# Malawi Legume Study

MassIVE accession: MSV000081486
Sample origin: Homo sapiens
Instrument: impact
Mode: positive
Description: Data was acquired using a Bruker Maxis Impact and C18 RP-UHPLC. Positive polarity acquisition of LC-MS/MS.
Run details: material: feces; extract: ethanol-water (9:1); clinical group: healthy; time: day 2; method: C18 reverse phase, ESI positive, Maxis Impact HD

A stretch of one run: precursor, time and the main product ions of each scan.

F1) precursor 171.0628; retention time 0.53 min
88.9511:6 97.9687:4 98.9764:4 103.0539:7 110.0694:4 114.0251:7 114.0936:5 116.9670:5 122.0031:5 125.9859:5 126.0442:4 128.0927:4 147.9898:11 148.0154:14 150.0133:5 156.0771:5 165.9983:5 167.9771:5 171.0637:100

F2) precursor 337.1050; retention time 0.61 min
84.9572:2 120.0827:8 159.0778:2 166.0851:3 167.1195:3 173.1265:20 186.0349:3 196.9495:3 201.1234:2 205.0161:2 205.0399:2 206.1167:3 221.0762:3 222.0945:3 229.9557:3 243.0037:3 253.0761:2 264.0770:3 273.9224:3 276.9555:4 293.0564:4 306.1188:3 315.8615:4 317.0858:2 321.9793:4 335.1788:3 335.2326:6 337.1036:100

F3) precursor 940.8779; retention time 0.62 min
84.0422:16 126.0556:17 138.0340:7 138.0559:19 144.0612:7 150.0555:7 168.0680:9 186.0791:27 204.0568:9 204.0870:100 232.1301:7 241.0717:6 265.0823:6 281.0215:6 322.9614:6 366.1460:21 399.1859:10 406.1470:7 407.1500:6 495.3599:9 518.8271:7 580.0129:6 581.1382:7 627.0870:7 784.3539:7 795.0533:7 807.2194:8 876.5447:6

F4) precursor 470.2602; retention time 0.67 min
85.0253:6 98.0580:12 125.0387:6 129.1048:6 168.0646:8 170.1377:14 171.0406:6 171.1141:7 172.1022:7 173.0985:6 177.0860:18 197.1286:37 206.1277:10 211.0400:7 217.0477:7 274.1461:17 275.1471:10 308.0743:6 325.1826:8 339.1002:7 357.6939:9 371.1945:47 372.1941:6 379.0462:6 398.1335:8 431.2703:6 434.2340:6 470.2622:100

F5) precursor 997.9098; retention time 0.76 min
109.9690:4 126.0532:11 138.0562:15 144.0669:11 168.0652:12 186.0737:14 204.0872:100 205.0915:14 228.0995:4 228.1299:8 244.1322:4 288.0442:4 301.8884:4 310.2972:4 366.1486:9 378.1964:4 466.1736:4 495.0792:4 529.2043:5 542.2561:4 548.1982:4 569.2556:4 622.0295:5 638.4684:4 674.4634:4 815.7980:4 908.2853:4 949.2672:5

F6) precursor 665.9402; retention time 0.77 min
109.0285:7 126.0524:18 136.0621:22 159.0903:11 172.9576:7 186.0763:10 204.0871:100 205.0833:16 280.1312:5 287.0927:5 320.9408:5 355.2444:9 369.9745:5 408.9870:6 410.0168:6 415.9683:9 428.0436:8 439.1508:5 444.9979:7 473.1014:7 505.1961:5 522.2242:9 537.5776:5 554.5259:6 566.2484:7 622.0339:49 623.0421:19 651.0337:5

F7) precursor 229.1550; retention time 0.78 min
86.0958:9 97.9934:8 113.1037:5 119.9511:6 143.9864:8 145.8666:7 145.9317:6 168.0608:7 170.0563:5 185.0559:15 186.9578:12 195.1121:5 204.9650:6 206.0011:9 223.0260:7 229.1560:100

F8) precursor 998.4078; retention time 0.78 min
126.0547:14 138.0561:15 144.0663:12 168.0651:18 186.0540:7 186.0790:20 200.0350:6 200.1313:5 204.0865:100 205.0900:11 297.8304:5 349.1884:5 366.1465:6 411.0830:6 434.0305:6 515.3878:5 529.3712:5 533.3914:6 534.4394:5 550.2759:7 554.3788:6 615.5580:6 622.0510:8 639.4827:6 643.8566:5 711.4706:8 803.9677:6 887.6406:8

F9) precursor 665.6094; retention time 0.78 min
126.0546:10 138.0583:23 144.0661:6 159.0937:8 188.0759:6 204.0916:52 205.0877:6 221.9942:7 247.9957:6 316.0606:6 319.1408:8 331.9439:6 334.0071:6 338.1099:7 361.1897:8 393.9598:8 395.9656:6 414.9560:6 428.0233:6 430.0160:8 487.9303:6 501.0066:9 522.2216:11 530.9722:9 622.0302:100 623.0214:19 641.1497:8 663.5828:6

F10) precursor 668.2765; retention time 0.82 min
152.0759:7 173.9947:7 187.1446:8 204.0798:22 229.9230:6 265.9236:7 319.1402:7 336.0761:8 346.9869:7 404.9742:7 428.0502:7 441.0935:6 475.9971:8 477.9770:11 503.1897:11 505.2013:7 522.2281:19 528.2639:10 540.0084:21 545.0732:8 558.0309:9 597.6037:9 620.9985:6 622.0284:100 623.0183:11 638.6745:10 643.8671:11 668.2817:12

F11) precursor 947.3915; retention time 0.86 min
138.0561:18 171.0815:8 186.0760:19 187.0843:14 204.0890:100 268.0745:8 285.9877:9 324.1523:11 328.0953:16 329.1111:10 338.3636:11 366.1384:20 369.9331:11 374.4423:10 379.0643:9 413.2209:12 416.5049:11 484.7352:12 539.4521:9 540.0135:8 547.9920:9 559.2420:10 589.1392:9 645.0503:9 661.3694:10 698.1029:8 714.6735:10 784.5878:10

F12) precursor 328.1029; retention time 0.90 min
89.0586:7 116.0740:7 134.0264:5 140.9848:6 146.1046:8 149.0587:6 157.0243:5 168.9421:9 177.1466:5 204.0850:9 205.0494:5 212.9037:7 213.1238:11 214.1187:6 218.0761:9 221.1712:5 222.0686:11 228.0556:6 241.1279:5 247.0627:6 250.0654:8 258.0106:9 263.9672:7 288.9621:10 308.0335:5 310.0812:7 322.1794:7 328.1021:100

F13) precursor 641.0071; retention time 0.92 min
205.0680:18 221.1158:20 234.0507:18 244.0305:24 250.1207:23 264.9959:31 271.1446:20 309.9901:18 327.0308:18 327.9636:18 328.1011:92 329.0847:25 337.1017:74 338.1160:27 347.8878:18 371.9768:27 389.1252:24 441.1369:20 470.1201:18 512.9674:18 520.0478:26 538.0270:28 540.0223:22 570.4648:18 579.3121:18 593.1613:20 602.0171:72 641.0010:100

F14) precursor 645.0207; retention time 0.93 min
75.0425:10 126.0549:9 229.1523:9 247.9294:9 260.0703:18 264.0698:10 288.9448:15 328.0939:48 329.9561:11 337.1018:32 361.8300:11 363.0016:16 410.0290:11 410.4409:10 416.1016:11 427.1973:18 436.1840:11 464.9492:10 480.5325:12 488.9578:12 515.0550:10 546.2581:15 547.1075:10 552.1700:14 593.1205:11 617.1577:11 641.5050:11 645.0175:100

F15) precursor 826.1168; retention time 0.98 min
96.0085:2 146.0620:7 188.0707:36 203.0548:5 205.0490:3 205.0963:39 206.1061:5 247.9282:3 311.9449:3 330.0186:2 393.9771:4 415.9657:6 426.0884:2 455.9901:3 465.5242:2 477.9908:2 539.9969:6 540.0391:2 541.0443:3 562.5557:2 621.1360:2 621.6069:3 621.9319:3 622.0293:100 623.0330:20 644.0086:23 645.0023:3 675.0764:2

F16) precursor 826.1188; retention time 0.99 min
118.0642:3 146.0603:3 185.9427:2 188.0704:27 189.0735:5 205.0441:3 205.0981:24 206.0951:5 245.9358:3 286.9354:3 289.9424:3 373.9569:3 393.9767:4 395.9695:2 455.9881:2 475.9896:4 477.9878:3 540.0047:6 541.0162:2 541.9536:2 558.0261:3 622.0278:100 623.0274:12 624.0375:4 644.0090:11

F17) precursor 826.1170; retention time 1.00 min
144.0796:3 146.0607:3 188.0703:19 189.0746:3 203.0537:3 205.0974:24 206.0963:3 245.9356:3 289.9447:2 393.9770:2 455.9849:2 539.9952:3 558.0177:3 621.9008:2 622.0305:100 623.0263:15 624.0355:2 644.0042:5 646.0137:2

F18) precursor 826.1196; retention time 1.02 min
118.0650:2 146.0555:4 186.9680:2 188.0708:37 203.0512:2 205.0975:25 206.1023:3 250.9088:2 267.9297:3 274.9314:2 287.9457:2 331.9540:2 475.9981:4 477.9869:3 540.0032:6 558.0173:3 622.0292:100 623.0367:14 624.0325:6 644.0092:9

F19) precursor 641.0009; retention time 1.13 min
129.1022:38 130.0839:45 213.1472:40 245.9145:38 247.9335:40 251.9469:51 254.0084:45 312.0168:45 317.0244:51 317.9908:53 327.1374:44 350.9456:40 363.2235:49 370.1222:40 416.2048:36 427.9310:44 441.9864:36 473.1658:42 494.0643:45 518.9950:40 520.0028:49 531.0489:44 542.9545:40 557.1932:40 582.0252:38 602.0230:100 603.0234:38 622.0267:55

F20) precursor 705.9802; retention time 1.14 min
204.0980:8 205.9286:9 225.0916:7 240.1294:6 274.9349:5 290.9360:5 299.9391:7 309.1817:6 319.9413:6 349.8422:6 369.0894:6 384.8629:7 393.4294:5 416.1465:11 418.8181:6 458.0595:8 467.1021:5 493.7109:8 527.0473:7 563.5361:6 602.0312:8 614.4784:7 644.0124:100 645.0239:16 645.9877:10 675.9969:6 703.9973:6 705.9757:25

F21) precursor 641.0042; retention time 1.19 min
147.0825:38 159.0036:29 168.0476:36 185.9475:32 230.0414:22 245.1674:29 248.8773:30 260.1611:23 266.9277:22 272.9021:28 299.3195:27 339.1629:34 366.0538:30 368.1250:36 440.0892:36 458.0070:35 498.2525:77 531.8469:39 537.9746:23 538.2424:32 540.0018:39 574.9728:34 585.1285:34 585.6368:24 602.0389:34 623.0298:23 638.3233:27 641.0005:100

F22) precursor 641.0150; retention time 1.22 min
198.1052:32 204.0864:30 250.8785:48 316.0020:32 331.1610:32 331.6986:38 343.1875:33 356.2181:41 357.9373:54 371.9708:39 372.9483:41 385.0398:36 409.9903:35 460.0186:43 475.9144:32 480.2531:45 501.9782:58 510.8415:35 517.9925:38 526.9791:32 537.2521:32 540.0002:52 585.9007:36 601.9630:38 602.0577:32 603.0195:62 617.9664:46 641.0090:100

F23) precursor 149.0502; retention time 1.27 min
77.0384:57 80.9942:48 84.9586:39 122.0186:46 126.9949:54 127.0167:39 130.0104:100 132.0020:69 133.0273:30 137.0389:33 138.0050:67 138.0304:61 139.0419:44 142.1809:30

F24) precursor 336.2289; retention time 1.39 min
107.0500:16 114.0955:18 115.0945:18 116.0541:11 123.1183:17 165.1034:9 186.8980:9 192.0403:11 193.1159:11 200.9324:12 201.0477:12 206.1193:100 223.0329:18 225.0546:11 245.0339:11 260.8834:15 264.2383:10 270.1364:15 286.0638:12 291.0333:17 304.0737:10 304.8696:10 311.1860:12 311.9095:12 318.0315:12 324.3831:11 332.9384:12 336.2245:98

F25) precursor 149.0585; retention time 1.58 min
80.9912:6 88.9516:7 88.9839:9 102.0540:6 105.0324:45 107.0266:8 122.0222:21 125.0150:8 131.0346:8 138.0024:11 146.0311:6 149.0603:100

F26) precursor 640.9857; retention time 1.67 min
143.0541:23 169.0605:30 170.9720:34 200.9375:21 227.1557:24 240.8571:19 270.1147:27 286.0453:20 289.9457:21 292.9406:26 298.9499:20 301.2034:30 337.2014:39 340.7281:19 346.8947:30 377.2643:25 393.9696:27 452.5222:23 459.0313:24 470.1165:22 476.2672:19 480.9140:32 497.1019:20 519.8577:19 548.4570:28 561.9932:24 588.9177:30 602.0230:100

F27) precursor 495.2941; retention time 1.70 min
102.0572:6 113.0699:7 133.0708:7 155.1165:6 167.1152:7 175.0488:7 182.9534:6 188.8531:5 193.0475:5 199.1358:6 200.0729:10 204.0845:21 213.1792:6 270.9509:6 275.9833:6 299.0608:5 308.1241:6 331.1765:6 332.0779:6 374.2111:7 406.7216:6 409.8084:15 461.4013:7 466.2772:6 467.2567:6 469.2166:8 487.7685:7 495.2963:100

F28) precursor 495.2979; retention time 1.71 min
100.0745:6 144.0668:6 145.0624:14 155.1174:12 171.1121:8 171.1519:10 186.0734:6 198.1600:6 204.0838:10 204.1105:6 229.2065:15 230.1929:8 231.0507:6 244.1623:7 267.1027:6 303.1272:7 314.7625:10 327.0192:6 358.8557:7 389.0920:8 410.8768:8 411.1797:10 414.1943:7 416.9027:9 422.2111:8 431.1914:8 475.1873:7 495.2925:100

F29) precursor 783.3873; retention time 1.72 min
167.0445:9 168.0368:17 171.1151:39 199.1069:13 203.1033:33 204.0962:13 213.0418:9 294.1481:17 296.1588:12 373.9850:10 387.1938:10 397.2054:16 420.0457:12 451.9161:9 464.9828:10 472.1738:12 492.9579:9 504.5788:9 520.0065:9 622.0379:30 656.2387:9 682.3414:27 682.5913:9 692.9603:10 697.6498:11 710.5095:10 726.8588:9 783.3881:100

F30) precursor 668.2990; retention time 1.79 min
188.0683:13 207.9522:6 245.9323:9 260.0998:7 266.9294:6 278.0210:8 289.0825:7 302.1076:9 310.8872:6 319.1517:6 325.1280:7 354.9158:8 358.1096:7 372.1017:6 386.1512:6 421.9771:6 439.9919:8 494.7536:7 509.4685:6 510.0622:6 519.1993:7 523.2186:18 523.5425:7 540.0222:6 558.0117:6 559.0181:6 622.0283:100 623.0195:6
